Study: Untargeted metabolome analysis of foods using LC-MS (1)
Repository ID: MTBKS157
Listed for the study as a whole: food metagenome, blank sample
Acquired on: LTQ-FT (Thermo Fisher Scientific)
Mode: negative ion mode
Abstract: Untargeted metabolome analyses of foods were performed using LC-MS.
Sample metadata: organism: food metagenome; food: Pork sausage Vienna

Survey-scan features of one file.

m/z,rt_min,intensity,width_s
583.122,48.26,4.0e3,18
529.234,48.60,9.7e3,24
299.114,48.60,2.7e3,21
916.319,48.70,6.4e3,30
373.140,48.80,7.2e3,21
783.265,48.89,1.2e4,15
1154.503,48.94,4.9e3,20
577.156,48.99,7.3e3,15
315.135,49.04,1.0e4,20
541.265,49.18,6.3e3,15
950.393,49.23,6.4e3,18
918.336,49.23,2.7e3,18
783.265,49.33,1.8e4,15
371.125,49.33,2.8e3,18
978.497,49.38,4.3e3,15
341.109,49.48,8.5e3,12
549.167,49.48,4.0e3,12
387.114,49.48,3.5e3,12
377.085,49.48,3.0e3,12
560.276,49.58,7.5e3,18
783.265,49.82,6.0e3,15
886.308,50.23,3.7e3,18
1049.535,50.23,3.2e3,18
539.250,50.43,4.1e3,17
328.119,50.62,2.0e4,20
489.239,50.87,1.1e4,21
886.308,50.87,2.6e3,15
655.229,51.07,1.1e4,21
1044.025,51.22,1.1e4,15
328.119,51.37,3.4e4,21
886.308,51.47,3.5e3,15
805.331,51.47,3.1e3,16
819.346,51.47,2.8e3,21
888.442,51.58,1.6e4,16
911.446,51.58,6.4e3,16
400.234,51.68,4.0e3,20
944.474,51.74,1.6e4,20
967.476,51.74,1.0e4,20
962.462,51.74,3.8e3,13
990.479,51.74,2.9e3,16
